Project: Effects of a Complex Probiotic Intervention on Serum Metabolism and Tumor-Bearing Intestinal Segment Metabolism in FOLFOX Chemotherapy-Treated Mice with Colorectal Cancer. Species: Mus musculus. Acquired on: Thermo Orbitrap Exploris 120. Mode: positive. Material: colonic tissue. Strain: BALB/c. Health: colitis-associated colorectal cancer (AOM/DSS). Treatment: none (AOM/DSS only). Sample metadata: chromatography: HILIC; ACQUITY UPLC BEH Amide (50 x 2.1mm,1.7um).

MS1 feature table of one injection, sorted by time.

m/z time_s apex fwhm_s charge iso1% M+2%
123.941 7 1.2e6 8 - - -
74.099 8 1.2e5 9 - - -
380.337 14 1.7e6 5 1 22 -
364.342 14 1.6e6 3 - - -
319.284 14 1.0e6 2 - - -
363.310 14 6.1e5 4 - - -
424.363 15 1.7e6 5 1 22 -
452.394 15 1.6e6 4 1 33 -
465.249 15 7.6e5 3 - - -
481.223 15 5.3e5 3 - - -
510.307 15 3.0e5 3 - - -
665.461 16 1.7e6 2 - - -
512.415 16 1.7e6 5 1 32 -
592.372 16 1.7e6 2 - - -
540.447 16 1.4e6 3 1 34 -
684.556 16 1.4e6 2 - - -
682.540 16 1.3e6 2 - - -
473.344 16 8.4e5 2 - - -
579.224 16 1.7e6 2 - - -
439.389 16 1.7e6 2 - - -
556.442 16 1.1e6 5 - - -
445.367 16 5.4e5 2 - - -
584.473 16 5.4e5 6 - - -
833.583 16 4.4e5 3 - - -
805.549 16 3.6e5 4 - - -
509.276 16 2.8e5 3 - - -
570.307 16 2.6e5 3 - - -
324.289 17 1.6e6 3 - - -
376.318 17 1.5e6 3 - - -
352.269 17 1.4e6 3 - - -
308.243 17 1.3e6 2 - - -
256.263 17 1.3e6 2 - - -
282.279 17 1.1e6 3 - - -
438.378 17 8.3e5 5 - - -
369.349 17 7.9e5 3 - - -
781.550 17 6.8e5 4 - - -
394.352 17 6.7e5 4 - - -
395.364 17 6.7e5 2 - - -
277.201 18 1.8e6 2 - - -
730.537 18 1.7e6 3 1 45 -
384.274 18 1.6e6 3 - - -
412.306 18 1.6e6 3 - - -
732.553 18 1.6e6 3 1 41 -
350.305 18 1.5e6 3 - - -
338.253 18 1.5e6 3 - - -
294.227 18 1.4e6 3 - - -
293.186 18 1.3e6 2 - - -
354.285 18 1.3e6 3 - - -
263.185 18 1.2e6 2 - - -
361.273 18 1.1e6 3 - - -
310.258 18 1.1e6 3 1 30 70
280.211 18 1.0e6 3 - - -
370.331 18 1.0e6 3 - - -
482.404 18 9.1e5 3 - - -
396.295 18 8.7e5 3 - - -
300.289 18 8.4e5 3 - - -
398.311 18 8.3e5 3 - - -
324.238 18 8.2e5 3 - - -
843.515 18 7.7e5 3 - - -
349.237 18 7.6e5 3 - - -
278.247 18 6.8e5 3 - - -
173.085 18 5.3e5 5 - - -
759.568 18 4.9e5 4 - - -
760.584 18 3.9e5 3 - - -
219.159 18 2.8e5 3 - - -
282.227 18 1.9e6 4 - - -
816.573 18 1.9e6 2 1 46 -
372.347 18 1.6e6 2 - - -
268.212 18 1.2e6 3 - - -
526.431 18 9.4e5 3 - - -
570.458 18 8.5e5 3 - - -
207.159 18 7.1e5 2 - - -
174.055 18 6.6e5 7 - - -
366.300 18 5.4e5 3 - - -
205.060 18 4.2e5 3 - - -
249.169 18 3.9e5 2 - - -
795.515 19 1.9e6 3 1 42 -
331.209 19 1.8e6 2 - - -
357.311 19 1.5e6 3 - - -
797.530 19 1.5e6 3 1 44 -
764.544 19 1.3e6 2 - - -
72.081 19 1.3e6 6 - - -
120.080 19 1.1e6 3 - - -
372.291 19 9.5e5 3 - - -
250.178 19 9.1e5 3 - - -
793.500 19 9.1e5 2 - - -
600.468 19 8.7e5 6 - - -
813.502 19 8.5e5 2 - - -
176.070 19 8.2e5 2 - - -
175.148 19 8.0e5 3 - - -
329.149 19 8.0e5 3 - - -
193.158 19 8.0e5 3 - - -
200.164 19 7.9e5 2 - - -
289.141 19 6.9e5 2 - - -
211.169 19 6.6e5 3 - - -
279.134 19 5.9e5 2 - - -
201.066 19 5.9e5 3 - - -
368.263 19 5.6e5 3 - - -
292.227 19 5.4e5 3 - - -
157.076 19 5.0e5 8 - - -
614.484 19 4.8e5 5 - - -
314.269 19 4.7e5 2 - - -
322.273 19 4.2e5 3 - - -
183.149 19 4.1e5 3 - - -
113.046 19 3.9e5 7 - - -
296.206 19 3.7e5 3 - - -
166.086 19 3.5e5 5 - - -
200.082 19 3.3e5 3 - - -
398.290 19 3.3e5 3 - - -
817.500 19 2.3e5 3 - - -
207.076 20 1.8e6 3 - - -
771.515 20 1.3e6 2 1 46 -
317.193 20 1.2e6 2 - - -
295.165 20 1.2e6 2 - - -
193.144 20 8.1e5 4 - - -
235.111 20 7.5e5 5 - - -
339.238 20 7.4e5 3 - - -
247.053 20 7.3e5 5 - - -
275.125 20 6.4e5 3 - - -
212.032 20 5.9e5 3 - - -
360.213 20 5.8e5 2 - - -
188.058 20 5.5e5 2 - - -
145.076 20 5.2e5 3 - - -
213.160 20 5.2e5 3 - - -
440.338 20 4.8e5 3 - - -
104.053 20 4.4e5 3 - - -
384.259 20 3.8e5 5 - - -
226.180 20 2.1e5 9 - - -
298.222 20 1.0e6 5 - - -
177.066 20 9.7e5 7 - - -
107.967 20 8.0e5 4 - - -
123.941 20 5.2e5 5 - - -
347.230 20 4.8e5 4 - - -
190.050 21 5.0e5 6 - - -
139.914 21 4.6e5 5 - - -
244.058 21 2.8e5 3 - - -
215.103 21 1.9e5 3 - - -
192.079 21 1.8e5 3 - - -
806.552 21 1.5e5 7 - - -
204.065 22 1.7e6 6 1 11 -
285.075 22 2.9e5 4 - - -
193.097 22 2.4e5 4 - - -
137.071 22 2.1e5 5 - - -
70.065 22 1.5e5 14 - - -
782.553 22 1.5e5 5 - - -
263.048 22 1.4e5 3 - - -
265.121 22 1.6e6 4 1 10 -
114.091 22 5.7e5 5 - - -
201.110 22 5.4e5 3 - - -
179.128 22 5.3e5 4 - - -
261.110 22 5.0e5 4 - - -
288.192 22 4.2e5 6 - - -
240.180 22 2.7e5 4 - - -
428.285 22 1.9e5 5 - - -
196.154 22 1.7e5 3 - - -
252.157 22 1.6e5 3 - - -
103.075 22 1.5e5 3 - - -
155.060 22 1.3e5 3 - - -
233.128 23 1.7e6 4 1 21 -
212.164 23 1.1e6 5 1 14 -
342.249 23 1.1e6 5 1 18 -
325.222 23 5.4e5 5 - - -
187.144 23 3.9e5 4 - - -
265.064 23 2.6e5 4 - - -
275.233 23 2.0e5 3 - - -
215.118 23 1.9e5 3 - - -
347.204 23 1.7e5 3 - - -
156.081 23 1.4e5 3 - - -
195.138 23 1.3e5 3 - - -
308.160 23 1.3e5 3 - - -
174.091 23 1.2e5 3 - - -
117.102 23 1.2e5 3 - - -
358.368 24 1.9e6 3 1 25 -
205.061 24 1.2e6 3 - - -
125.071 24 1.2e6 4 - - -
189.148 24 1.1e6 3 - - -
277.139 24 8.5e5 3 - - -
158.060 24 8.4e5 4 - - -
284.206 24 8.3e5 3 - - -
171.138 24 7.0e5 3 - - -
237.087 24 6.6e5 3 - - -
289.162 24 6.4e5 3 - - -
192.065 24 5.9e5 3 - - -
303.232 24 5.2e5 3 - - -
367.284 24 4.6e5 3 - - -
346.233 24 4.0e5 5 - - -
415.280 24 4.0e5 5 1 23 -
234.098 24 3.8e5 3 - - -
313.249 24 3.7e5 3 - - -
187.050 24 3.5e5 5 - - -
305.136 24 3.5e5 3 - - -
259.129 24 3.2e5 3 - - -
215.139 24 3.1e5 3 - - -
317.088 24 2.7e5 5 - - -
472.311 24 1.9e5 4 - - -
356.290 24 1.7e5 3 - - -
275.100 24 1.6e5 5 - - -
171.113 24 1.4e5 7 - - -
144.102 24 1.4e5 13 - - -
295.129 24 1.8e6 3 - - -
